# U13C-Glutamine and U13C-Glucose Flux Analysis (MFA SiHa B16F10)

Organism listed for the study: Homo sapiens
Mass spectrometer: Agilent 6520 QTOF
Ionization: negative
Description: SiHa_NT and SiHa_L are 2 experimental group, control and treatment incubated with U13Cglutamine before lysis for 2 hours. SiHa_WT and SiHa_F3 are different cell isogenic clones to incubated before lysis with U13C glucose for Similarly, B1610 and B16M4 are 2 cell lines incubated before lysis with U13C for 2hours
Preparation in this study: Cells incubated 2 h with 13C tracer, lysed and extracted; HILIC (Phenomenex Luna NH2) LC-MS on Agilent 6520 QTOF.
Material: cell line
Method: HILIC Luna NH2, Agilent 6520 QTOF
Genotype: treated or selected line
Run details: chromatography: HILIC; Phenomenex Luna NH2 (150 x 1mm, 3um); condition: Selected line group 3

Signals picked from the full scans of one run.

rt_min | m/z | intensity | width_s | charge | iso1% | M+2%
5.36 | 498.287 | 2.3e3 | 46 | - | - | -
5.36 | 374.123 | 2.1e3 | 26 | - | - | -
5.36 | 875.586 | 2.1e3 | 80 | 1 | 67 | 38
5.36 | 357.143 | 1.2e3 | 15 | - | - | -
5.36 | 961.648 | 1.1e3 | 31 | - | - | -
5.36 | 129.158 | 1.1e3 | 50 | - | - | -
5.37 | 342.141 | 2.5e3 | 23 | - | - | -
5.37 | 142.066 | 1.8e3 | 34 | - | - | -
5.37 | 466.179 | 1.5e3 | 22 | - | - | -
5.37 | 849.571 | 1.4e3 | 25 | - | - | -
5.37 | 315.137 | 1.2e3 | 10 | - | - | -
5.37 | 198.075 | 1.1e3 | 21 | - | - | -
5.39 | 421.174 | 4.2e3 | 49 | 1 | 22 | -
5.39 | 301.096 | 2.8e3 | 50 | - | - | -
5.39 | 291.103 | 1.1e3 | 22 | - | - | -
5.41 | 150.040 | 4.3e3 | 51 | - | - | -
5.41 | 845.581 | 1.5e3 | 101 | - | - | -
5.42 | 152.042 | 1.8e3 | 132 | - | - | -
5.42 | 115.057 | 1.7e3 | 7 | - | - | -
5.42 | 233.092 | 1.6e3 | 43 | - | - | -
5.42 | 461.186 | 1.5e3 | 39 | - | - | -
5.42 | 283.030 | 1.3e3 | 30 | - | - | -
5.42 | 384.152 | 1.2e3 | 16 | - | - | -
5.44 | 343.091 | 3.7e3 | 75 | - | - | -
5.44 | 615.231 | 2.3e3 | 20 | 1 | 48 | -
5.44 | 225.068 | 1.9e3 | 46 | - | - | -
5.44 | 852.562 | 1.3e3 | 51 | 1 | 56 | -
5.44 | 779.564 | 1.2e3 | 58 | - | - | -
5.44 | 100.039 | 1.2e3 | 42 | - | - | -
5.46 | 345.118 | 2.2e3 | 14 | - | - | -
5.46 | 557.239 | 1.3e3 | 28 | - | - | -
5.46 | 641.210 | 1.1e3 | 21 | 1 | 44 | -
5.46 | 240.080 | 1.1e3 | 29 | - | - | -
5.47 | 322.008 | 1.7e3 | 48 | - | - | -
5.47 | 291.099 | 1.1e3 | 24 | - | - | -
5.49 | 535.217 | 1.5e3 | 29 | 1 | 44 | -
5.49 | 303.128 | 1.2e3 | 9 | - | - | -
5.49 | 341.117 | 1.2e3 | 7 | - | - | -
5.49 | 878.583 | 1.1e3 | 41 | - | - | -
5.52 | 131.076 | 1.6e3 | 9 | - | - | -
5.54 | 215.033 | 2.1e3 | 57 | - | - | -
5.56 | 842.586 | 3.9e3 | 64 | 1 | 53 | -
5.56 | 739.510 | 1.2e3 | 69 | - | - | -
5.57 | 371.115 | 2.0e3 | 6 | - | - | -
5.57 | 372.112 | 1.9e3 | 75 | - | - | -
5.59 | 185.115 | 2.0e3 | 39 | - | - | -
5.59 | 341.123 | 1.1e3 | 8 | - | - | -
5.61 | 360.116 | 3.0e3 | 51 | 1 | 27 | -
5.62 | 776.571 | 2.8e3 | 60 | - | - | -
5.62 | 374.128 | 1.7e3 | 16 | - | - | -
5.62 | 299.081 | 1.7e3 | 13 | - | - | -
5.64 | 221.012 | 2.1e3 | 42 | - | - | -
5.64 | 329.105 | 1.3e3 | 16 | - | - | -
5.64 | 205.084 | 1.2e3 | 11 | - | - | -
5.66 | 564.216 | 1.1e3 | 50 | - | - | -
5.67 | 535.220 | 1.4e3 | 21 | - | - | -
5.69 | 777.572 | 2.0e3 | 50 | - | - | -
5.72 | 159.099 | 1.7e3 | 51 | - | - | -
5.72 | 359.121 | 1.2e3 | 13 | - | - | -
5.72 | 535.216 | 1.1e3 | 7 | - | - | -
5.74 | 502.201 | 2.3e3 | 51 | - | - | -
5.76 | 585.484 | 1.5e3 | 27 | - | - | -
5.76 | 337.059 | 1.3e3 | 16 | - | - | -
5.77 | 323.106 | 2.2e3 | 54 | - | - | -
5.77 | 386.154 | 1.1e3 | 25 | - | - | -
5.79 | 468.158 | 1.4e3 | 21 | - | - | -
5.79 | 807.570 | 1.4e3 | 16 | - | - | -
5.81 | 373.170 | 1.3e3 | 31 | - | - | -
5.81 | 331.267 | 1.2e3 | 74 | - | - | -
5.82 | 443.143 | 1.4e3 | 35 | - | - | -
5.82 | 1151.706 | 1.2e3 | 56 | - | - | -
5.86 | 161.046 | 1.7e3 | 8 | - | - | -
5.87 | 115.049 | 3.3e3 | 34 | - | - | -
5.87 | 188.034 | 1.2e3 | 24 | - | - | -
5.89 | 389.136 | 1.8e3 | 8 | - | - | -
5.91 | 689.495 | 2.3e3 | 79 | - | - | -
5.91 | 348.150 | 1.5e3 | 13 | - | - | -
5.91 | 359.117 | 1.2e3 | 35 | - | - | -
5.92 | 805.580 | 3.5e3 | 55 | - | - | -
5.92 | 289.064 | 1.9e3 | 15 | - | - | -
5.92 | 275.106 | 1.6e3 | 110 | - | - | -
5.92 | 807.566 | 1.5e3 | 31 | 1 | 43 | -
5.92 | 268.103 | 1.2e3 | 39 | - | - | -
5.97 | 466.173 | 1.1e3 | 11 | - | - | -
5.99 | 310.121 | 1.2e3 | 13 | - | - | -
5.99 | 335.133 | 1.1e3 | 28 | - | - | -
6.01 | 716.517 | 2.1e3 | 113 | - | - | -
6.01 | 265.150 | 1.1e3 | 4 | - | - | -
6.02 | 235.181 | 1.5e3 | 38 | - | - | -
6.02 | 285.046 | 1.4e3 | 6 | - | - | -
6.04 | 468.155 | 1.9e3 | 32 | - | - | -
6.04 | 272.102 | 1.3e3 | 24 | - | - | -
6.06 | 141.017 | 1.5e3 | 98 | - | - | -
6.06 | 832.584 | 1.3e3 | 22 | 1 | 81 | -
6.06 | 247.047 | 1.1e3 | 9 | - | - | -
6.07 | 772.528 | 2.1e3 | 79 | - | - | -
6.09 | 371.113 | 2.9e3 | 27 | - | - | -
6.09 | 789.581 | 1.7e3 | 43 | - | - | -
6.11 | 831.597 | 1.7e3 | 53 | - | - | -
6.11 | 662.229 | 1.4e3 | 37 | 1 | 60 | -
6.11 | 286.100 | 1.2e3 | 41 | - | - | -
6.12 | 416.145 | 1.4e3 | 41 | - | - | -
6.14 | 806.565 | 2.6e3 | 56 | - | - | -
6.19 | 830.591 | 2.8e3 | 54 | - | - | -
6.21 | 165.069 | 2.6e3 | 9 | - | - | -
6.21 | 185.114 | 1.6e3 | 9 | - | - | -
6.22 | 333.093 | 3.5e3 | 29 | - | - | -
6.22 | 229.092 | 1.6e3 | 31 | - | - | -
6.24 | 802.586 | 1.1e3 | 48 | - | - | -
6.26 | 177.041 | 1.5e3 | 31 | - | - | -
6.27 | 229.128 | 2.5e3 | 9 | - | - | -
6.29 | 832.579 | 1.4e3 | 33 | - | - | -
6.31 | 212.075 | 1.2e3 | 19 | - | - | -
6.32 | 173.094 | 1.5e3 | 20 | - | - | -
6.32 | 442.191 | 1.4e3 | 30 | - | - | -
6.34 | 833.588 | 1.2e3 | 17 | 1 | 49 | -
6.34 | 621.304 | 1.1e3 | 32 | - | - | -
6.36 | 445.207 | 1.3e3 | 19 | - | - | -
6.36 | 698.514 | 1.2e3 | 19 | - | - | -
6.37 | 875.586 | 2.2e3 | 42 | - | - | -
6.37 | 229.137 | 2.2e3 | 12 | - | - | -
6.37 | 127.052 | 1.5e3 | 44 | - | - | -
6.39 | 604.333 | 2.4e3 | 38 | 1 | 47 | -
6.39 | 209.066 | 1.3e3 | 21 | - | - | -
6.39 | 159.101 | 1.2e3 | 19 | - | - | -
6.39 | 223.045 | 1.1e3 | 6 | - | - | -
6.41 | 115.043 | 3.7e3 | 26 | - | - | -
6.41 | 352.083 | 3.0e3 | 43 | - | - | -
6.41 | 389.305 | 1.1e3 | 6 | 1 | 35 | -
6.42 | 443.133 | 1.7e3 | 32 | - | - | -
6.42 | 235.179 | 1.5e3 | 6 | - | - | -
6.42 | 167.065 | 1.2e3 | 74 | - | - | -
6.46 | 740.522 | 4.7e3 | 75 | 1 | 53 | -
6.46 | 893.594 | 2.7e3 | 40 | 1 | 90 | -
6.46 | 247.041 | 2.7e3 | 40 | - | - | -
6.46 | 876.595 | 2.1e3 | 34 | - | - | -
6.46 | 185.115 | 1.8e3 | 19 | - | - | -
6.46 | 131.066 | 1.3e3 | 11 | - | - | -
6.46 | 606.339 | 1.1e3 | 40 | - | - | -
6.47 | 869.587 | 3.8e3 | 35 | 1 | 70 | 57
6.47 | 265.147 | 1.4e3 | 45 | - | - | -
6.47 | 156.945 | 1.3e3 | 27 | - | - | -
6.49 | 389.125 | 4.2e3 | 48 | - | - | -
6.49 | 872.597 | 2.3e3 | 36 | 1 | 78 | 103
6.49 | 242.171 | 1.4e3 | 17 | - | - | -
6.51 | 441.133 | 2.8e3 | 41 | - | - | -
6.51 | 367.241 | 1.1e3 | 33 | - | - | -
6.52 | 892.591 | 4.6e3 | 39 | - | - | -
6.52 | 443.138 | 1.9e3 | 33 | - | - | -
6.52 | 608.343 | 1.3e3 | 6 | 1 | 49 | -
6.56 | 221.054 | 2.9e3 | 31 | - | - | -
6.56 | 173.090 | 1.8e3 | 14 | - | - | -
6.56 | 751.536 | 1.2e3 | 31 | - | - | -
6.57 | 335.138 | 1.4e3 | 75 | - | - | -
6.57 | 194.938 | 1.1e3 | 31 | - | - | -
6.61 | 331.266 | 1.5e3 | 59 | - | - | -
6.61 | 253.020 | 1.1e3 | 59 | - | - | -
6.62 | 197.020 | 1.5e3 | 49 | - | - | -
6.64 | 182.046 | 2.1e3 | 32 | - | - | -
6.64 | 258.920 | 2.1e3 | 97 | - | - | -
6.64 | 442.184 | 1.5e3 | 17 | - | - | -
6.64 | 173.048 | 1.1e3 | 17 | - | - | -
6.66 | 348.152 | 3.9e3 | 63 | - | - | -
6.66 | 208.071 | 2.6e3 | 127 | - | - | -
6.66 | 336.898 | 2.0e3 | 101 | - | - | -
6.66 | 430.061 | 1.8e3 | 57 | - | - | -
6.66 | 391.124 | 1.6e3 | 41 | - | - | -
6.67 | 289.064 | 2.4e3 | 18 | - | - | -
6.67 | 793.573 | 1.6e3 | 95 | - | - | -
6.67 | 292.072 | 1.4e3 | 49 | - | - | -
6.67 | 128.034 | 1.1e3 | 43 | - | - | -
6.69 | 289.059 | 2.5e3 | 44 | - | - | -
6.69 | 229.094 | 2.0e3 | 33 | - | - | -
6.69 | 186.972 | 1.2e3 | 16 | - | - | -
6.71 | 156.945 | 1.4e3 | 51 | - | - | -
6.72 | 256.095 | 2.2e3 | 54 | - | - | -
6.72 | 750.536 | 1.5e3 | 88 | - | - | -
6.72 | 432.146 | 1.4e3 | 64 | - | - | -
6.74 | 445.207 | 1.3e3 | 40 | - | - | -
6.76 | 672.496 | 4.0e3 | 59 | - | - | -
6.77 | 174.059 | 3.6e3 | 33 | - | - | -
6.77 | 173.957 | 2.6e3 | 123 | - | - | -
6.77 | 574.298 | 2.5e3 | 36 | 1 | 29 | -
6.77 | 875.601 | 1.2e3 | 13 | - | - | -
6.79 | 300.114 | 1.4e3 | 61 | - | - | -
6.79 | 249.032 | 1.2e3 | 38 | - | - | -
6.81 | 762.564 | 3.3e3 | 55 | - | - | -
6.81 | 115.041 | 2.0e3 | 27 | - | - | -
6.81 | 795.567 | 1.1e3 | 27 | - | - | -
6.82 | 599.500 | 3.0e3 | 21 | - | - | -
6.82 | 174.955 | 2.5e3 | 120 | - | - | -
6.82 | 303.123 | 1.3e3 | 53 | - | - | -
6.82 | 967.999 | 1.1e3 | 82 | - | - | -
6.84 | 571.289 | 2.5e3 | 29 | 1 | 42 | -
6.84 | 578.498 | 2.4e3 | 36 | 1 | 44 | -
6.84 | 265.150 | 1.2e3 | 7 | - | - | -
6.84 | 167.068 | 1.2e3 | 9 | - | - | -
6.84 | 170.042 | 1.1e3 | 47 | - | - | -
6.86 | 442.193 | 1.8e3 | 26 | - | - | -
6.86 | 387.165 | 1.4e3 | 6 | - | - | -
